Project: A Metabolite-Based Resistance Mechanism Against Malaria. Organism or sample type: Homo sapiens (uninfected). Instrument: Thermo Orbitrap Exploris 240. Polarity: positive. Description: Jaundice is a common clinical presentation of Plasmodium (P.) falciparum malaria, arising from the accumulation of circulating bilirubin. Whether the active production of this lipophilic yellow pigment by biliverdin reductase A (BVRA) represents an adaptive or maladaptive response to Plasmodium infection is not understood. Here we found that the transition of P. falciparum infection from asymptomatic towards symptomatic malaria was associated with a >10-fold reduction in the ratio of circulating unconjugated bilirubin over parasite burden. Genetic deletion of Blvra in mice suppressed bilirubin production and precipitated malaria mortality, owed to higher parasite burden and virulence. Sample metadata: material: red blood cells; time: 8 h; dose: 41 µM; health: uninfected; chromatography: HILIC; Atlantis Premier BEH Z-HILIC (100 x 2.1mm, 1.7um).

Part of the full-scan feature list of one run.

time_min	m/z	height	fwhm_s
14.59	894.467	1.5e5	11
14.59	894.289	1.3e5	27
14.59	844.886	1.2e5	11
14.59	839.609	1.1e5	6
14.59	723.144	1.0e5	9
14.59	794.262	9.8e4	7
14.59	98.974	6.2e4	13
14.61	798.000	2.3e5	23
14.61	796.474	1.5e5	18
14.61	840.889	1.3e5	7
14.61	795.157	1.1e5	13
14.61	845.773	8.3e4	9
14.62	759.301	4.3e5	7
14.62	779.790	1.7e5	6
14.62	797.895	1.6e5	16
14.62	885.465	1.3e5	15
14.62	793.891	1.2e5	7
14.62	887.233	1.2e5	9
14.62	793.840	1.1e5	6
14.62	849.272	9.3e4	8
14.64	796.420	1.6e5	24
14.64	889.525	1.2e5	4
14.64	757.701	1.2e5	15
14.64	794.576	1.1e5	6
14.64	847.108	1.0e5	6
14.64	802.206	9.8e4	18
14.64	888.586	8.6e4	6
14.64	798.789	8.3e4	6
14.65	890.352	2.1e5	8
14.65	882.520	1.9e5	8
14.65	896.408	1.6e5	41
14.65	795.998	1.3e5	34
14.65	723.383	1.2e5	25
14.65	845.996	1.1e5	10
14.65	891.528	1.1e5	13
14.65	801.101	9.9e4	6
14.65	886.641	9.8e4	11
14.65	758.550	9.4e4	6
14.65	895.406	9.1e4	16
14.65	802.050	8.7e4	9
14.65	847.995	6.9e4	6
14.67	839.164	1.3e5	19
14.68	892.233	1.8e5	20
14.68	887.408	1.7e5	12
14.68	723.192	1.7e5	6
14.68	890.116	1.6e5	13
14.68	841.944	1.5e5	13
14.68	850.168	1.2e5	16
14.68	887.466	1.1e5	17
14.68	143.154	6.9e4	8
14.70	896.524	1.9e5	11
14.70	798.632	1.6e5	12
14.70	805.582	1.5e5	7
14.70	805.529	1.4e5	21
14.70	794.472	1.3e5	17
14.70	836.999	8.0e4	11
14.70	845.552	7.9e4	5
14.71	891.468	1.7e5	27
14.71	721.478	1.7e5	38
14.71	846.774	1.6e5	7
14.71	839.276	1.4e5	9
14.71	762.197	1.2e5	9
14.71	892.760	1.2e5	6
14.71	800.576	9.0e4	7
14.71	779.334	8.9e4	11
14.71	887.584	8.3e4	6
14.73	799.736	1.5e5	17
14.73	756.950	1.1e5	11
14.73	802.102	1.1e5	7
14.73	723.478	1.1e5	6
14.73	839.387	1.1e5	20
14.73	793.787	1.0e5	11
14.73	795.525	9.9e4	9
14.73	846.160	9.9e4	7
14.73	805.739	8.8e4	4
14.73	888.527	7.8e4	12
14.74	896.761	1.6e5	17
14.74	840.888	1.5e5	9
14.74	843.110	1.3e5	4
14.74	836.329	1.2e5	7
14.74	758.750	9.8e4	14
14.74	799.787	8.9e4	7
14.76	798.998	2.7e5	11
14.76	171.149	2.7e5	549
14.76	796.737	2.6e5	10
14.76	888.056	2.0e5	13
14.76	892.877	1.7e5	6
14.76	888.291	1.7e5	22
14.76	797.789	1.4e5	16
14.76	805.687	1.3e5	11
14.76	892.410	1.2e5	27
14.76	890.175	1.1e5	20
14.76	793.207	9.9e4	13
14.76	845.886	9.5e4	7
14.76	896.348	8.5e4	8
14.77	431.101	5.3e5	7
14.77	837.886	1.5e5	20
14.77	805.845	1.4e5	10
14.77	887.349	1.4e5	7
14.77	839.553	1.2e5	22
14.77	688.410	1.2e5	7
14.77	886.350	1.1e5	16
14.77	888.645	1.1e5	11
14.77	760.048	1.1e5	8
14.77	886.232	9.8e4	12
14.77	755.198	9.6e4	10
14.79	427.094	5.5e5	6
14.79	756.450	1.8e5	7
14.79	887.997	1.8e5	9
14.79	844.830	1.5e5	34
14.79	796.526	1.4e5	6
14.79	892.528	1.1e5	6
14.79	449.076	1.1e5	5
14.79	794.260	8.9e4	6
14.81	842.388	2.9e5	19
14.81	844.164	1.9e5	4
14.81	843.220	1.4e5	18
14.81	799.839	1.3e5	25
14.81	797.736	1.2e5	30
14.81	839.832	1.2e5	10
14.81	885.408	1.1e5	32
14.81	894.643	1.0e5	10
14.81	795.419	8.8e4	11
14.81	758.601	7.9e4	7
14.81	886.173	6.6e4	11
14.82	799.157	4.1e5	15
14.82	885.798	2.1e5	7
14.82	888.349	1.6e5	11
14.82	798.945	1.5e5	15
14.82	759.100	1.3e5	6
14.82	857.769	1.2e5	25
14.82	844.775	1.1e5	9
14.82	886.583	1.0e5	33
14.84	796.210	3.6e5	12
14.84	885.631	2.3e5	9
14.84	839.608	1.9e5	11
14.84	756.600	1.5e5	10
14.84	723.431	1.4e5	16
14.84	798.840	1.2e5	6
14.84	892.293	1.0e5	34
14.84	88.550	6.3e4	17
14.85	889.822	3.8e5	6
14.85	802.208	2.0e5	4
14.85	887.525	1.9e5	4
14.85	896.468	1.8e5	22
14.85	839.720	1.7e5	4
14.85	756.549	1.6e5	13
14.85	756.300	1.5e5	14
14.85	758.250	1.4e5	10
14.85	894.349	1.4e5	6
14.85	893.642	1.2e5	15
14.85	802.471	1.1e5	9
14.85	61.039	9.0e4	64
14.87	799.105	3.0e5	9
14.87	794.155	1.6e5	14
14.87	841.999	1.6e5	16
14.87	795.260	1.0e5	8
14.87	804.313	8.0e4	5
14.88	885.742	1.7e5	25
14.88	802.313	1.7e5	17
14.88	186.981	1.6e5	142
14.88	889.056	1.5e5	17
14.88	850.558	1.5e5	6
14.88	888.468	1.5e5	19
14.88	888.705	1.4e5	10
14.88	887.232	1.4e5	8
14.88	723.239	1.3e5	32
14.88	847.052	1.3e5	29
14.88	210.109	1.2e5	81
14.90	759.351	4.6e5	9
14.90	890.293	1.6e5	7
14.90	793.946	1.5e5	17
14.90	886.290	1.4e5	7
14.90	799.890	1.4e5	29
14.90	838.330	1.2e5	24
14.90	858.448	1.2e5	7
14.90	839.944	1.1e5	19
14.90	801.420	9.4e4	8
14.91	796.474	2.1e5	7
14.91	893.818	2.0e5	6
14.91	891.411	1.8e5	30
14.91	793.364	1.4e5	13
14.93	838.109	2.5e5	8
14.93	805.740	1.5e5	20
14.93	799.787	1.4e5	6
14.93	795.367	1.4e5	20
14.93	799.735	1.2e5	8
14.93	845.718	1.2e5	16
14.93	802.155	1.0e5	9
14.93	756.399	1.0e5	10
14.93	759.048	6.9e4	6
14.94	846.606	2.3e5	7
14.94	721.526	2.0e5	16
14.94	839.276	1.7e5	19
14.94	896.701	1.5e5	9
14.94	795.579	1.5e5	13
14.94	892.819	1.2e5	21
14.94	794.208	1.2e5	11
14.94	893.760	1.2e5	13
14.94	882.629	1.2e5	8
14.94	892.468	1.1e5	16
14.94	889.350	9.8e4	10
14.94	885.910	8.2e4	6
14.94	98.968	7.2e4	17
14.96	837.830	2.1e5	6
14.96	893.470	2.1e5	10
14.96	843.220	1.5e5	10
14.96	837.442	1.4e5	7
14.96	858.170	1.3e5	14
14.96	796.527	1.0e5	6
14.96	848.050	9.6e4	7
14.96	368.219	8.7e4	7
14.96	839.888	7.9e4	12
14.97	844.218	2.1e5	13
14.97	890.117	1.8e5	24
14.97	794.577	1.5e5	10
14.97	798.736	1.3e5	12
14.97	844.886	1.3e5	5
14.97	756.699	1.2e5	9
14.97	813.110	1.2e5	14
14.97	805.422	1.1e5	7
14.97	793.314	1.0e5	12
14.97	805.476	1.0e5	6
14.97	723.096	8.6e4	4
14.99	721.048	1.9e5	13
14.99	794.525	1.7e5	8
14.99	893.587	1.6e5	21
14.99	779.791	1.2e5	19
14.99	792.366	1.1e5	8
14.99	758.200	1.1e5	9
14.99	849.220	1.1e5	13
14.99	888.822	1.1e5	11
14.99	212.043	9.9e4	35
15.00	838.776	2.7e5	17
15.00	843.055	1.8e5	4
15.00	794.998	1.6e5	34
15.00	794.420	1.4e5	7
15.00	795.314	9.8e4	10
15.00	765.302	7.1e4	6
15.02	799.944	2.9e5	7
15.02	839.443	1.9e5	7
15.02	844.662	1.8e5	17
15.02	892.352	1.4e5	33
15.02	894.348	1.3e5	6
15.02	760.098	1.1e5	10
15.02	805.793	1.0e5	17
15.02	850.113	1.0e5	8
15.02	882.577	9.9e4	14
15.02	845.995	9.3e4	9
15.02	840.054	8.2e4	7
15.02	251.185	7.5e4	30
15.04	844.440	4.1e5	5
15.04	798.315	3.0e5	12
15.04	892.115	2.2e5	11
15.04	882.463	1.5e5	35
15.04	758.100	1.0e5	8
15.04	888.879	9.7e4	8
15.04	130.086	7.8e4	6
15.05	846.996	1.8e5	15
15.05	896.819	1.1e5	34
15.05	801.473	8.8e4	6
15.05	758.350	7.8e4	7
15.07	794.102	2.1e5	11
15.07	896.643	1.8e5	14
15.07	758.550	1.7e5	18
15.07	755.100	1.6e5	10
15.07	890.172	1.5e5	6
15.07	795.946	1.5e5	7
15.07	845.941	1.4e5	8
15.08	796.737	3.4e5	9
15.08	798.892	1.8e5	13
15.08	795.472	1.8e5	14
15.08	839.109	1.5e5	20
15.08	802.261	1.5e5	17
15.08	756.350	1.4e5	6
15.08	805.898	1.3e5	8
15.08	813.216	1.3e5	13
15.08	892.702	1.1e5	13
15.10	798.946	1.6e5	8
15.10	857.167	1.5e5	17
15.10	838.441	1.2e5	7
15.10	795.052	1.1e5	7
15.10	898.995	1.1e5	11
15.10	844.942	9.2e4	6
15.10	352.245	7.7e4	58
15.11	843.388	3.6e5	7
15.11	858.170	1.8e5	10
15.11	756.549	1.8e5	17
15.11	794.577	1.8e5	9
15.11	797.895	1.7e5	29
15.11	757.751	1.6e5	10
15.11	795.999	1.5e5	7
15.11	886.465	1.5e5	20
15.11	885.351	1.4e5	8
15.11	892.762	1.3e5	18
15.11	843.165	1.2e5	26
15.11	837.776	1.1e5	7
15.11	250.177	7.3e4	53
15.13	779.427	1.8e5	3
15.13	858.337	1.6e5	25
15.13	795.578	1.6e5	13
15.13	800.260	1.5e5	19
15.13	759.701	1.4e5	9
15.14	114.066	3.4e5	379
15.14	759.150	1.9e5	31
15.14	844.161	1.9e5	11
15.14	795.525	1.8e5	10
15.14	758.601	1.8e5	10
15.14	887.232	1.5e5	15
15.14	723.430	1.2e5	10
15.16	796.104	3.0e5	14
15.16	837.886	2.1e5	4
15.16	888.762	1.9e5	7
15.16	885.576	1.8e5	27
15.16	759.752	1.5e5	15
15.16	889.526	1.5e5	5
15.16	755.150	1.2e5	14
15.16	895.644	1.0e5	6
15.17	837.164	1.8e5	16
15.17	794.471	1.5e5	5
15.17	857.768	1.4e5	6
15.17	845.774	1.3e5	11
15.17	61.039	7.1e4	8
15.19	757.051	4.8e5	8
15.19	796.052	2.4e5	26
15.19	890.293	1.8e5	8
15.19	793.997	1.8e5	12
15.19	891.526	1.7e5	10
15.19	844.886	1.4e5	12
15.19	849.275	1.4e5	8
15.19	760.449	1.4e5	9
15.19	758.399	1.1e5	11
15.19	887.467	1.0e5	6
15.19	846.327	1.0e5	10
15.20	839.555	2.0e5	15
15.20	885.632	1.8e5	6
15.20	794.367	1.5e5	16
15.20	800.419	1.5e5	26
15.20	839.997	1.2e5	9
15.20	755.049	1.2e5	14
15.20	88.550	8.2e4	18
15.22	891.705	2.6e5	36
15.22	893.759	1.9e5	11
15.22	838.608	1.8e5	14
15.22	794.208	1.5e5	8
15.22	895.406	1.4e5	17
15.22	845.661	1.0e5	14
15.22	93.457	7.6e4	4
15.23	840.498	5.1e5	6
15.23	797.789	2.6e5	15
15.23	843.220	2.2e5	11
15.23	842.110	2.1e5	9
15.23	756.600	1.8e5	18
15.23	896.760	1.8e5	18
15.23	758.200	1.6e5	7
15.23	885.853	1.3e5	5
15.23	760.249	1.3e5	4
15.25	893.935	3.3e5	5
15.25	723.240	2.7e5	20
15.25	850.391	2.5e5	12
15.25	802.155	2.4e5	10
15.25	896.290	2.2e5	18
15.25	798.053	2.0e5	16
15.25	795.471	2.0e5	5
15.25	837.442	1.8e5	14
15.25	896.346	1.8e5	11
15.25	893.645	1.6e5	15
15.25	796.684	1.5e5	35
15.25	802.208	1.4e5	14
15.25	756.701	1.4e5	8
15.25	888.409	1.3e5	20
15.25	897.879	1.2e5	11
15.25	839.943	1.1e5	9
15.27	886.645	2.1e5	4
15.27	756.650	1.9e5	10
15.27	837.274	1.9e5	8
15.27	888.997	1.6e5	13
15.27	889.468	1.6e5	10
15.27	850.613	1.4e5	7
15.27	793.103	1.3e5	6
15.27	846.498	1.1e5	6
15.27	848.499	1.1e5	8
15.28	798.473	2.6e5	8
15.28	794.946	2.5e5	18
15.28	885.742	2.0e5	7
15.28	839.775	1.9e5	33
15.28	795.210	1.5e5	12
15.28	847.163	1.2e5	12
15.28	762.399	1.1e5	11
15.30	405.009	4.1e5	8
15.30	756.400	2.4e5	5
15.30	839.222	2.2e5	6
15.30	892.820	1.9e5	17
15.30	589.043	1.9e5	9
15.30	805.688	1.8e5	27
15.30	885.349	1.7e5	5
15.30	813.215	1.7e5	12
15.30	422.035	1.5e5	10
15.30	886.409	1.4e5	13
15.30	893.529	1.3e5	19
